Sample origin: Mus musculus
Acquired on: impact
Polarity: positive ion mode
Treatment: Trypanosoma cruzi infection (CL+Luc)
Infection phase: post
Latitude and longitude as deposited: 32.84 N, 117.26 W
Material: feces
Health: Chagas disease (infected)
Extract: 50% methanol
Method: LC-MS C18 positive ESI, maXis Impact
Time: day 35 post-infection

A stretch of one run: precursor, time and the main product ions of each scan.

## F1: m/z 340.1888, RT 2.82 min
msms = [(86.100, 19), (110.076, 28), (121.081, 25), (130.091, 13), (136.082, 14), (147.059, 100), (162.059, 30), (164.078, 24), (282.032, 36), (322.180, 28)]

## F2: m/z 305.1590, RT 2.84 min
msms = [(84.085, 10), (107.054, 7), (120.086, 8), (146.064, 8), (152.072, 5), (162.060, 10), (208.008, 6), (263.909, 8), (264.213, 8), (305.160, 100)]

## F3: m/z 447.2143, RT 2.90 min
msms = [(84.085, 6), (145.032, 32), (147.117, 6), (162.058, 5), (175.043, 11), (177.059, 100), (178.063, 10), (251.144, 5), (311.097, 13), (359.116, 6)]

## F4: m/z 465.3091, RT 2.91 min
msms = [(100.079, 46), (130.090, 39), (136.080, 6), (171.153, 41), (201.164, 27), (239.118, 6), (256.052, 6), (317.255, 8), (349.215, 15), (465.309, 100)]

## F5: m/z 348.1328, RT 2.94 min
msms = [(105.061, 7), (132.048, 48), (176.073, 8), (216.117, 8), (244.111, 37), (248.142, 14), (313.098, 7), (330.122, 87), (331.127, 16), (348.132, 100)]

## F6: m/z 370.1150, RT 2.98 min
msms = [(84.084, 18), (137.077, 19), (146.063, 19), (176.085, 28), (179.121, 100), (180.125, 21), (196.101, 22), (350.208, 58), (351.213, 40), (370.118, 29)]

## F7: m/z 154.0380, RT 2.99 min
msms = [(117.061, 9), (118.066, 5), (128.053, 100), (129.054, 10), (130.067, 6), (144.051, 4), (145.056, 15), (146.064, 82), (147.067, 6)]

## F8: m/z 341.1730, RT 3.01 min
msms = [(108.049, 95), (126.059, 54), (138.058, 45), (146.064, 62), (166.053, 92), (246.047, 100), (294.052, 46), (297.148, 88), (306.052, 49), (341.173, 70)]

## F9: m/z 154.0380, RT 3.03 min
msms = [(105.049, 5), (117.062, 8), (128.053, 100), (129.058, 20), (130.069, 13), (132.049, 17), (144.048, 6), (145.056, 9), (146.064, 73), (147.069, 11)]

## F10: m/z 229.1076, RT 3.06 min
msms = [(128.054, 31), (132.047, 7), (146.064, 100), (147.068, 9), (183.095, 8), (184.010, 10), (202.022, 31), (204.035, 6), (220.031, 47), (222.046, 7)]

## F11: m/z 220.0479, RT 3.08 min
msms = [(128.053, 36), (130.069, 11), (146.064, 100), (147.068, 13), (156.059, 32), (162.061, 20), (169.029, 11), (174.023, 15), (183.028, 18), (202.023, 25)]

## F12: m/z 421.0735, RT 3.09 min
msms = [(146.065, 36), (214.051, 29), (230.047, 31), (248.026, 46), (266.037, 100), (275.212, 25), (276.198, 61), (284.045, 22), (321.220, 44), (339.231, 67)]

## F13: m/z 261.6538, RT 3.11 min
msms = [(84.085, 15), (86.100, 8), (103.057, 16), (116.074, 12), (120.085, 100), (130.069, 15), (130.090, 10), (146.065, 8), (188.086, 9), (238.040, 9)]

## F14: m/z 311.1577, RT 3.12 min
msms = [(84.084, 11), (110.075, 12), (120.084, 13), (136.043, 100), (146.064, 15), (238.042, 12), (240.061, 13), (266.036, 21), (309.166, 13), (311.153, 26)]

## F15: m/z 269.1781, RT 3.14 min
msms = [(84.086, 14), (86.101, 20), (103.059, 17), (105.075, 25), (107.089, 14), (116.075, 16), (120.085, 100), (175.123, 29), (179.111, 13), (238.042, 15)]

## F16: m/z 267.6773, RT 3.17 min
msms = [(72.087, 15), (86.102, 37), (91.060, 11), (105.075, 9), (116.074, 16), (120.085, 100), (144.086, 23), (175.123, 36), (180.016, 9), (233.168, 9)]

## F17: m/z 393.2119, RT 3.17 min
msms = [(216.091, 37), (217.095, 6), (230.108, 8), (240.090, 15), (241.092, 3), (241.146, 4), (279.137, 3), (300.112, 21), (301.115, 4), (393.212, 100)]

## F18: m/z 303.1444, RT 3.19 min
msms = [(70.070, 10), (116.073, 10), (130.069, 22), (132.084, 33), (144.106, 10), (159.096, 100), (160.098, 13), (170.065, 18), (231.123, 70), (303.144, 42)]

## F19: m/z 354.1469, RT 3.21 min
msms = [(130.069, 81), (150.059, 100), (152.074, 91), (159.095, 28), (163.091, 52), (207.081, 26), (225.091, 42), (249.104, 26), (275.121, 33), (281.131, 30)]

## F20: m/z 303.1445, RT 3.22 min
msms = [(84.085, 15), (130.069, 16), (132.085, 43), (144.142, 17), (159.096, 100), (160.101, 16), (170.064, 14), (231.122, 36), (287.018, 44), (303.144, 29)]

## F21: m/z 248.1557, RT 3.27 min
msms = [(84.086, 16), (107.053, 15), (112.116, 20), (113.075, 11), (131.054, 12), (155.122, 62), (210.071, 18), (223.031, 12), (225.095, 100), (226.097, 16)]

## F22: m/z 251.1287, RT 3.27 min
msms = [(84.085, 32), (107.054, 44), (155.121, 51), (156.124, 24), (205.021, 60), (209.042, 28), (223.031, 94), (225.094, 62), (226.097, 57), (241.041, 100)]

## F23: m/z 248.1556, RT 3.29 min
msms = [(84.085, 15), (91.059, 11), (107.054, 12), (112.116, 24), (113.075, 11), (131.053, 11), (155.122, 59), (210.071, 16), (225.094, 100), (226.098, 16)]

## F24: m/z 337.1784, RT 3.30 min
msms = [(105.073, 10), (124.080, 12), (132.085, 63), (136.078, 15), (138.095, 100), (162.060, 11), (164.074, 10), (178.090, 75), (196.099, 45), (200.095, 15)]

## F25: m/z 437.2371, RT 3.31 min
msms = [(70.069, 4), (120.086, 5), (148.079, 8), (251.098, 5), (253.143, 4), (269.110, 12), (287.120, 22), (305.131, 23), (306.134, 4), (437.237, 100)]

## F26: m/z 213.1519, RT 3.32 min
msms = [(79.060, 14), (81.074, 4), (91.058, 9), (93.074, 24), (105.048, 5), (107.090, 19), (133.105, 12), (135.120, 100), (136.124, 10), (149.135, 5)]

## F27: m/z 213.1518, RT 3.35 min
msms = [(79.058, 11), (81.075, 9), (84.963, 7), (91.059, 13), (93.075, 34), (105.075, 10), (107.090, 20), (133.105, 19), (135.120, 100), (136.122, 9)]

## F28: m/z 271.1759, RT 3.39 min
msms = [(84.086, 28), (107.053, 100), (112.116, 39), (120.087, 22), (150.071, 54), (155.122, 73), (163.079, 25), (165.093, 21), (191.074, 46), (206.123, 21)]

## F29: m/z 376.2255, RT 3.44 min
msms = [(86.101, 52), (116.074, 56), (120.085, 100), (121.088, 12), (136.079, 11), (197.134, 9), (215.141, 6), (233.168, 30), (243.136, 8), (263.141, 15)]

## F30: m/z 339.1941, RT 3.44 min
msms = [(126.095, 13), (136.080, 15), (151.079, 8), (164.074, 12), (181.101, 9), (182.086, 8), (194.121, 7), (196.101, 100), (197.085, 35), (248.069, 11)]

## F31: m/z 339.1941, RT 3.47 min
msms = [(86.100, 10), (124.080, 13), (126.094, 15), (136.080, 37), (138.096, 13), (163.090, 10), (164.075, 48), (181.099, 13), (196.101, 100), (197.084, 32)]

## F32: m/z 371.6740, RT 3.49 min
msms = [(70.070, 21), (110.075, 90), (111.059, 17), (120.085, 34), (139.054, 14), (153.070, 60), (170.096, 15), (181.064, 15), (217.137, 100), (245.131, 37)]

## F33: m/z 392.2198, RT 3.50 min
msms = [(86.100, 9), (98.101, 33), (120.085, 14), (155.121, 12), (166.091, 9), (171.153, 19), (199.148, 40), (235.122, 7), (319.175, 100), (320.179, 14)]

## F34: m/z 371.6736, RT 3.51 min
msms = [(70.070, 22), (110.075, 100), (111.059, 17), (120.085, 39), (121.046, 16), (139.054, 15), (153.070, 50), (181.064, 14), (217.137, 80), (245.131, 40)]

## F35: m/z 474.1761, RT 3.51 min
msms = [(137.063, 3), (206.121, 15), (235.147, 3), (236.131, 15), (277.195, 2), (306.220, 2), (307.207, 3), (472.153, 3), (472.282, 11), (474.176, 100)]

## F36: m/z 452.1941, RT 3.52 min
msms = [(188.037, 14), (215.129, 14), (239.178, 19), (260.057, 14), (273.170, 13), (299.185, 54), (300.189, 8), (412.113, 12), (427.202, 10), (452.193, 100)]

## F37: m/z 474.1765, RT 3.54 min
msms = [(137.063, 4), (206.121, 20), (207.122, 2), (236.132, 12), (250.147, 4), (277.196, 2), (455.257, 6), (472.156, 3), (472.284, 13), (474.176, 100)]

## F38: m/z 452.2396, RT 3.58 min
msms = [(86.101, 10), (100.080, 35), (126.097, 10), (146.085, 100), (147.088, 9), (156.069, 12), (180.106, 11), (239.181, 17), (259.168, 17), (299.187, 15)]

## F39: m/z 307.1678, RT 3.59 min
msms = [(122.064, 4), (124.079, 5), (126.095, 3), (136.079, 70), (137.083, 5), (138.095, 55), (139.098, 5), (152.075, 10), (164.074, 100), (165.078, 8)]

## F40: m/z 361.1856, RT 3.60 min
msms = [(120.084, 3), (147.118, 2), (152.074, 3), (231.120, 3), (289.165, 100), (290.170, 12), (291.171, 2), (303.182, 2), (359.167, 2), (361.186, 67)]

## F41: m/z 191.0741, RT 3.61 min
msms = [(89.042, 8), (110.064, 13), (116.053, 75), (124.079, 10), (128.054, 8), (144.049, 100), (145.053, 14), (146.064, 14), (162.058, 86), (163.061, 17)]

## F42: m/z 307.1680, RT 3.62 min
msms = [(122.064, 5), (124.080, 6), (136.080, 68), (137.082, 5), (138.095, 48), (139.098, 4), (152.075, 12), (164.074, 100), (165.077, 7), (182.086, 4)]

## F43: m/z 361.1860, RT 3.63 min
msms = [(105.072, 2), (120.085, 4), (133.105, 1), (145.103, 2), (231.125, 2), (289.165, 100), (290.169, 11), (303.179, 2), (359.154, 2), (361.186, 70)]

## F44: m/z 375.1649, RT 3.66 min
msms = [(86.101, 13), (105.076, 5), (120.085, 14), (166.089, 7), (245.138, 6), (303.145, 100), (304.148, 12), (349.137, 5), (363.124, 5), (375.166, 69)]

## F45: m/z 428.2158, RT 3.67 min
msms = [(70.070, 15), (86.101, 44), (101.075, 20), (110.075, 100), (120.084, 37), (217.137, 79), (232.077, 32), (245.132, 56), (273.127, 72), (274.130, 16)]

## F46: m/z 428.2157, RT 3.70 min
msms = [(86.101, 32), (101.075, 15), (110.075, 100), (120.085, 34), (216.126, 17), (217.137, 75), (232.077, 34), (245.132, 60), (255.117, 19), (273.126, 84)]

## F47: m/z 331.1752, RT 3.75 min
msms = [(132.045, 2), (191.058, 2), (201.115, 2), (243.092, 3), (256.053, 1), (259.155, 100), (260.159, 11), (261.161, 2), (329.151, 5), (331.176, 86)]

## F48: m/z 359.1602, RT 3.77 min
msms = [(86.101, 29), (96.050, 6), (120.084, 8), (204.066, 63), (206.046, 26), (243.092, 12), (289.164, 10), (331.065, 8), (357.185, 17), (359.160, 100)]

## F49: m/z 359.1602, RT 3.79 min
msms = [(86.101, 37), (146.064, 12), (147.119, 12), (204.066, 51), (206.047, 27), (243.094, 14), (289.165, 13), (335.069, 13), (357.183, 17), (359.161, 100)]

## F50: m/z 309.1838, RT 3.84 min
msms = [(83.090, 45), (107.053, 11), (124.080, 21), (126.095, 81), (136.079, 28), (138.096, 54), (148.081, 9), (164.075, 32), (166.090, 100), (291.174, 28)]

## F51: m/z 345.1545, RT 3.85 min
msms = [(119.089, 3), (121.105, 3), (131.089, 3), (215.127, 5), (243.092, 3), (273.134, 92), (274.138, 12), (287.150, 12), (309.089, 3), (345.155, 100)]

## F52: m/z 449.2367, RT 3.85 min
msms = [(159.096, 4), (164.074, 8), (180.105, 5), (216.105, 5), (262.112, 5), (290.106, 6), (308.116, 11), (377.217, 100), (378.221, 19), (449.239, 88)]

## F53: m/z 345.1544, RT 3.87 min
msms = [(105.074, 6), (147.118, 5), (166.089, 4), (273.135, 100), (274.137, 9), (287.148, 8), (299.110, 5), (309.092, 5), (327.103, 6), (345.154, 78)]

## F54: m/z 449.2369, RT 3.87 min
msms = [(159.095, 7), (164.075, 9), (180.105, 10), (262.112, 9), (290.104, 7), (308.119, 15), (325.147, 5), (377.217, 94), (378.221, 25), (449.239, 100)]

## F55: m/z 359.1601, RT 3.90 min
msms = [(119.089, 13), (146.065, 15), (164.075, 14), (204.067, 100), (206.047, 25), (255.117, 15), (273.126, 35), (283.113, 13), (301.121, 18), (359.160, 86)]

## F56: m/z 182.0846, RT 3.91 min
msms = [(72.086, 100), (73.088, 6), (91.058, 6), (116.975, 3), (121.091, 5), (136.079, 18), (138.969, 3), (156.977, 4), (174.989, 10), (176.984, 7)]

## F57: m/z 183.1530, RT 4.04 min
msms = [(72.085, 100), (115.010, 14), (131.003, 13), (133.020, 31), (136.078, 8), (145.021, 8), (148.079, 8), (149.016, 11), (151.031, 18), (174.990, 12)]

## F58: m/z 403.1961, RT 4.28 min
msms = [(273.136, 2), (273.170, 11), (274.175, 3), (331.175, 100), (332.178, 18), (333.182, 3), (345.191, 10), (346.193, 2), (357.185, 1), (403.196, 80)]

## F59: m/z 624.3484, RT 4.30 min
msms = [(343.168, 10), (344.175, 9), (373.179, 5), (394.215, 5), (466.236, 100), (467.242, 66), (468.249, 38), (469.253, 8), (591.320, 36), (592.323, 12)]

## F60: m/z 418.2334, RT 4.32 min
msms = [(116.075, 17), (120.084, 34), (126.094, 13), (181.137, 12), (294.139, 95), (295.147, 100), (301.219, 15), (319.229, 43), (335.220, 15), (347.206, 17)]

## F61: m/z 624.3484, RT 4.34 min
msms = [(373.179, 96), (374.182, 26), (464.221, 40), (465.227, 42), (466.236, 100), (467.242, 57), (468.250, 31), (496.246, 15), (589.305, 20), (591.319, 29)]

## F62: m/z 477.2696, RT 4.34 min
msms = [(126.026, 2), (180.105, 2), (225.165, 2), (247.088, 2), (351.186, 4), (369.198, 3), (405.249, 80), (406.253, 20), (407.252, 2), (477.270, 100)]

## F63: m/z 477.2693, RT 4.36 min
msms = [(162.118, 2), (180.107, 2), (247.090, 2), (347.203, 1), (351.188, 3), (369.197, 2), (405.249, 69), (406.252, 17), (407.254, 2), (477.270, 100)]

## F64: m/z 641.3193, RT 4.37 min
msms = [(345.148, 100), (346.153, 42), (347.162, 21), (470.230, 9), (471.237, 11), (472.246, 48), (473.250, 17), (542.255, 9), (639.305, 7), (641.321, 11)]

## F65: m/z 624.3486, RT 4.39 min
msms = [(299.142, 16), (373.179, 100), (374.182, 25), (464.221, 27), (465.227, 28), (466.236, 93), (467.240, 27), (468.249, 18), (499.269, 22), (591.319, 29)]

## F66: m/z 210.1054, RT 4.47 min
msms = [(105.042, 24), (114.048, 28), (115.011, 31), (133.020, 46), (134.065, 39), (151.031, 54), (154.079, 100), (174.095, 37), (174.989, 30), (191.064, 43)]

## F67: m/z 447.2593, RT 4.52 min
msms = [(110.075, 4), (124.079, 3), (140.111, 4), (156.081, 4), (253.197, 3), (375.238, 100), (376.242, 20), (377.243, 3), (404.293, 3), (447.259, 88)]

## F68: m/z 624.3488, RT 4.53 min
msms = [(373.178, 100), (374.183, 25), (464.221, 48), (465.227, 52), (466.235, 87), (467.241, 32), (468.250, 28), (589.304, 30), (590.308, 13), (591.320, 25)]

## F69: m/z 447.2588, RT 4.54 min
msms = [(110.075, 4), (124.080, 3), (140.113, 3), (253.196, 3), (317.195, 2), (375.238, 100), (376.241, 20), (377.244, 3), (445.258, 2), (447.259, 81)]

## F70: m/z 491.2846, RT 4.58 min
msms = [(351.188, 5), (367.131, 3), (367.182, 2), (369.197, 5), (387.208, 2), (419.264, 74), (420.268, 19), (421.268, 2), (489.318, 5), (491.285, 100)]

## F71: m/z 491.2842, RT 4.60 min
msms = [(149.100, 2), (351.185, 3), (361.222, 2), (369.196, 4), (419.263, 82), (420.267, 20), (421.270, 2), (472.342, 2), (489.317, 4), (491.284, 100)]

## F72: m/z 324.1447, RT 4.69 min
msms = [(120.086, 9), (124.080, 18), (180.105, 100), (210.047, 13), (220.032, 9), (228.060, 17), (238.042, 29), (240.058, 15), (256.054, 39), (258.070, 29)]

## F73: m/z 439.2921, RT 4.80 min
msms = [(85.033, 29), (103.079, 24), (123.048, 50), (131.075, 100), (132.077, 10), (177.057, 12), (249.188, 11), (277.183, 48), (379.217, 11), (439.287, 21)]

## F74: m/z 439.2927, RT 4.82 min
msms = [(85.033, 33), (103.079, 24), (123.048, 54), (131.074, 100), (132.077, 8), (137.063, 17), (249.187, 12), (277.183, 35), (379.215, 9), (439.290, 13)]

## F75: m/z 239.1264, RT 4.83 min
msms = [(115.011, 27), (125.057, 17), (133.021, 31), (134.063, 49), (151.031, 34), (154.079, 100), (174.095, 75), (191.062, 27), (203.115, 44), (209.073, 32)]

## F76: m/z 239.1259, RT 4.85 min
msms = [(115.011, 16), (125.059, 23), (133.021, 30), (134.063, 43), (151.033, 19), (154.079, 100), (174.095, 81), (191.062, 34), (203.117, 45), (209.073, 24)]

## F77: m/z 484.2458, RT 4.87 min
msms = [(131.075, 2), (285.126, 2), (299.141, 2), (345.147, 18), (346.151, 4), (359.163, 100), (360.167, 28), (361.170, 4), (482.362, 2), (484.251, 2)]

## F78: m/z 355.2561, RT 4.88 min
msms = [(95.089, 22), (133.104, 29), (135.121, 21), (145.105, 33), (147.121, 35), (159.121, 48), (185.134, 23), (213.167, 39), (353.233, 63), (355.254, 100)]

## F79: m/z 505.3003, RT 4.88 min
msms = [(149.099, 1), (355.267, 3), (373.274, 1), (375.239, 1), (433.280, 62), (434.283, 15), (435.286, 2), (503.297, 2), (503.331, 2), (505.301, 100)]

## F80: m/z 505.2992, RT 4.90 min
msms = [(119.090, 1), (355.267, 2), (373.279, 1), (375.238, 1), (433.279, 57), (434.282, 15), (435.286, 2), (447.294, 2), (503.296, 3), (505.300, 100)]

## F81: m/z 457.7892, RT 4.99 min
msms = [(147.120, 5), (149.099, 18), (159.121, 5), (355.265, 10), (387.237, 6), (389.253, 100), (390.257, 14), (431.266, 5), (445.207, 4), (447.242, 7)]

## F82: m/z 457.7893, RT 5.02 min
msms = [(121.106, 4), (131.075, 5), (149.100, 19), (159.121, 6), (355.268, 12), (387.239, 6), (389.254, 100), (390.257, 10), (431.267, 8), (447.247, 11)]

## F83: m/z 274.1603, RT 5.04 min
msms = [(95.091, 27), (119.091, 21), (145.104, 22), (159.121, 27), (196.100, 21), (200.117, 27), (206.117, 40), (215.123, 55), (224.128, 100), (233.133, 25)]

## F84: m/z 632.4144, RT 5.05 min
msms = [(159.121, 14), (337.253, 12), (355.266, 100), (356.269, 23), (373.276, 29), (429.235, 19), (447.243, 44), (465.255, 67), (466.258, 18), (632.414, 70)]

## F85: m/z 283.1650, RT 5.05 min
msms = [(145.106, 15), (159.121, 23), (161.137, 14), (200.118, 19), (206.119, 38), (215.123, 70), (224.129, 100), (233.135, 32), (269.109, 14), (271.125, 14)]

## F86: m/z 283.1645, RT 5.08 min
msms = [(95.090, 15), (105.074, 15), (159.122, 20), (187.110, 22), (200.118, 17), (206.118, 44), (215.123, 58), (224.128, 100), (233.133, 31), (269.108, 18)]

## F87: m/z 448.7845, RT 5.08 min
msms = [(145.105, 13), (147.120, 18), (159.121, 21), (355.266, 40), (356.267, 16), (411.224, 16), (429.233, 47), (445.226, 14), (446.237, 15), (447.243, 100)]

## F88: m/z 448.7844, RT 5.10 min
msms = [(147.121, 13), (159.120, 30), (161.136, 13), (355.265, 52), (356.268, 13), (411.222, 22), (429.232, 50), (445.228, 22), (446.235, 12), (447.244, 100)]

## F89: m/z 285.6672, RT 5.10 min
msms = [(145.104, 15), (147.120, 13), (159.120, 19), (161.136, 15), (197.112, 13), (200.117, 16), (206.118, 48), (215.123, 67), (224.128, 100), (233.133, 35)]

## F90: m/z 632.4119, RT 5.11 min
msms = [(159.121, 18), (301.157, 23), (355.266, 100), (356.267, 32), (373.274, 33), (447.243, 39), (465.254, 61), (481.247, 19), (536.235, 24), (632.413, 58)]

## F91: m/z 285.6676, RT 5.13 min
msms = [(95.089, 12), (145.104, 10), (159.121, 14), (196.098, 14), (200.117, 12), (206.117, 29), (215.123, 62), (224.128, 100), (233.133, 28), (269.109, 11)]

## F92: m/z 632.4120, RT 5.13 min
msms = [(159.120, 10), (337.255, 7), (355.266, 47), (356.269, 13), (373.276, 15), (429.235, 10), (447.243, 40), (448.247, 10), (465.253, 17), (632.413, 100)]

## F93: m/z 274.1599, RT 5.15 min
msms = [(95.090, 15), (105.074, 25), (131.090, 17), (147.120, 19), (157.105, 16), (159.121, 25), (196.117, 16), (206.119, 27), (215.124, 57), (224.128, 100)]

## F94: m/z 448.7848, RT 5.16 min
msms = [(147.120, 7), (159.121, 14), (161.136, 7), (355.266, 28), (356.269, 8), (411.223, 7), (429.234, 28), (430.236, 9), (446.276, 8), (447.244, 100)]

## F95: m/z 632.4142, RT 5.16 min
msms = [(159.120, 7), (355.266, 43), (356.270, 13), (373.276, 12), (429.235, 9), (447.245, 39), (448.248, 11), (465.254, 18), (483.266, 6), (632.414, 100)]

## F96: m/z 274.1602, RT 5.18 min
msms = [(91.060, 19), (93.073, 19), (95.090, 19), (105.074, 17), (145.103, 17), (206.117, 29), (215.122, 55), (224.128, 100), (233.132, 20), (269.109, 18)]

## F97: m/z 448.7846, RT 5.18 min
msms = [(133.104, 7), (159.120, 12), (161.137, 8), (355.266, 28), (356.272, 7), (411.223, 9), (429.233, 27), (430.236, 9), (446.276, 7), (447.244, 100)]

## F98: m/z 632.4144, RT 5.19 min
msms = [(159.121, 8), (355.266, 51), (356.269, 13), (373.277, 15), (429.234, 11), (447.244, 43), (448.245, 10), (465.255, 20), (483.266, 8), (632.416, 100)]

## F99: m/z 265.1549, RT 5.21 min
msms = [(95.089, 21), (105.074, 29), (121.105, 23), (159.121, 52), (196.097, 23), (203.112, 25), (206.118, 39), (215.124, 64), (224.129, 100), (233.135, 21)]

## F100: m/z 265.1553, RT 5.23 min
msms = [(105.074, 29), (107.090, 22), (119.090, 31), (145.105, 37), (149.101, 27), (159.121, 38), (196.098, 23), (206.117, 41), (215.124, 69), (224.130, 100)]

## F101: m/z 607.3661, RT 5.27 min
msms = [(166.090, 6), (168.105, 2), (180.105, 2), (289.159, 4), (468.216, 3), (485.255, 5), (487.274, 3), (535.347, 18), (536.349, 6), (607.367, 100)]

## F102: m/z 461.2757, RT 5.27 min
msms = [(123.048, 11), (159.119, 8), (305.213, 10), (335.192, 8), (353.206, 6), (355.266, 7), (389.254, 97), (390.256, 19), (459.269, 7), (461.274, 100)]

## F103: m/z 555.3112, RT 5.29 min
msms = [(85.033, 8), (119.089, 8), (130.054, 17), (130.091, 8), (133.105, 6), (144.106, 10), (189.167, 16), (333.209, 14), (457.328, 8), (555.312, 100)]

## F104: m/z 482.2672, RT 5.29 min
msms = [(86.101, 14), (158.101, 28), (176.111, 62), (188.147, 22), (245.167, 14), (289.194, 47), (317.183, 18), (335.192, 100), (336.196, 13), (353.203, 75)]

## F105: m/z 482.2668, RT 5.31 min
msms = [(158.101, 19), (176.111, 47), (188.147, 16), (245.168, 14), (289.193, 41), (317.184, 26), (335.192, 100), (336.196, 16), (353.203, 77), (354.206, 12)]

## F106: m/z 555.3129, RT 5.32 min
msms = [(85.033, 12), (119.090, 7), (122.031, 6), (130.054, 18), (133.105, 6), (144.106, 10), (189.167, 13), (333.210, 14), (457.332, 7), (555.313, 100)]

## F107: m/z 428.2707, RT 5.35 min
msms = [(133.106, 9), (147.120, 16), (159.120, 11), (161.136, 17), (213.167, 13), (247.172, 15), (355.266, 100), (356.268, 32), (373.277, 33), (411.223, 16)]

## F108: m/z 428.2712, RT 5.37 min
msms = [(145.105, 9), (147.121, 11), (159.121, 11), (161.136, 12), (213.168, 10), (247.172, 11), (355.265, 100), (356.270, 26), (373.277, 27), (411.222, 18)]

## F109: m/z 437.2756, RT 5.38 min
msms = [(149.102, 28), (204.178, 77), (267.210, 100), (268.213, 19), (276.200, 35), (335.193, 63), (339.230, 19), (353.204, 47), (355.264, 47), (427.196, 19)]

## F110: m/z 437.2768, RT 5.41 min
msms = [(125.100, 23), (149.100, 19), (204.179, 99), (267.210, 100), (276.199, 63), (321.220, 20), (335.191, 67), (339.230, 40), (353.201, 56), (355.262, 31)]

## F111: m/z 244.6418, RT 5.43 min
msms = [(97.971, 42), (105.075, 68), (107.089, 38), (131.089, 42), (145.104, 41), (159.120, 45), (169.073, 43), (170.082, 56), (203.061, 39), (224.128, 100)]

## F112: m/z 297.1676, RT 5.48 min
msms = [(123.048, 82), (134.064, 21), (153.072, 23), (154.080, 49), (160.062, 15), (174.094, 88), (191.063, 24), (203.115, 100), (209.072, 24), (232.135, 31)]

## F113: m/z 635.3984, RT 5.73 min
msms = [(246.040, 2), (337.236, 1), (536.235, 1), (563.377, 19), (564.381, 6), (565.383, 1), (635.398, 100)]

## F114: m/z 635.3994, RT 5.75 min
msms = [(246.040, 1), (563.378, 19), (564.382, 6), (565.383, 1), (635.400, 100)]

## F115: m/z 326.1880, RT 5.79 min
msms = [(153.072, 26), (154.079, 39), (174.095, 69), (181.084, 22), (201.100, 23), (203.116, 100), (209.072, 23), (232.135, 48), (249.103, 28), (261.158, 20)]

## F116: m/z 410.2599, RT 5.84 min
msms = [(145.105, 41), (147.121, 29), (159.122, 33), (161.135, 32), (201.168, 28), (215.183, 30), (309.259, 100), (337.255, 39), (355.267, 89), (357.281, 29)]

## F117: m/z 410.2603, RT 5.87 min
msms = [(109.106, 42), (135.121, 29), (145.106, 50), (149.135, 30), (159.122, 30), (199.153, 30), (215.182, 49), (309.259, 91), (355.265, 100), (356.270, 29)]

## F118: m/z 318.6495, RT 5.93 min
msms = [(105.074, 17), (119.089, 17), (145.105, 23), (146.063, 18), (159.121, 21), (204.000, 55), (222.011, 100), (240.021, 51), (264.022, 16), (282.033, 48)]
